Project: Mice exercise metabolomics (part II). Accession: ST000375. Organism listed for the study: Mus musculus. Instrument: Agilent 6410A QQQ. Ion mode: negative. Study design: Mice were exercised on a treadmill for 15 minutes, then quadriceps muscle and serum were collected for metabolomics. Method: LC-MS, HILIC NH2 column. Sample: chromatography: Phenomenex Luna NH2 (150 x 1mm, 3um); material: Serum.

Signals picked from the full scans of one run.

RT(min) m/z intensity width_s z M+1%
7.53 514.283 2.2e3 14 1 38
7.53 276.052 1.5e3 24 - -
7.53 225.062 1.3e3 12 - -
7.53 542.141 1.2e3 66 1 37
7.53 544.966 9.1e2 64 - -
7.55 238.026 1.9e3 17 - -
7.55 163.040 1.7e3 19 - -
7.55 194.050 1.3e3 15 - -
7.55 129.092 1.2e3 22 - -
7.55 265.142 9.3e2 11 - -
7.55 206.080 9.3e2 6 - -
7.55 383.126 9.2e2 17 - -
7.57 316.063 1.2e3 32 - -
7.57 388.132 1.0e3 38 - -
7.57 347.089 9.7e2 28 - -
7.58 188.104 1.8e3 29 - -
7.58 329.094 1.4e3 30 - -
7.58 236.094 1.3e3 15 - -
7.60 540.143 3.1e3 78 - -
7.60 345.090 2.2e3 38 - -
7.60 330.084 1.3e3 13 - -
7.60 140.987 1.2e3 9 - -
7.60 288.069 1.1e3 26 - -
7.62 383.119 9.2e2 8 - -
7.63 325.021 2.4e3 16 - -
7.63 203.102 1.1e3 23 - -
7.63 199.169 9.6e2 28 - -
7.65 189.109 1.8e3 12 - -
7.65 256.240 1.3e3 16 - -
7.65 331.098 9.4e2 10 - -
7.67 283.263 3.7e3 25 - -
7.67 263.056 2.0e3 27 - -
7.67 230.988 1.0e3 8 - -
7.67 209.065 8.6e2 15 - -
7.68 339.034 2.2e3 20 1 23
7.68 141.015 1.7e3 9 - -
7.68 327.016 1.1e3 11 - -
7.68 258.920 9.2e2 14 - -
7.68 265.146 9.0e2 9 - -
7.70 243.123 1.6e3 15 - -
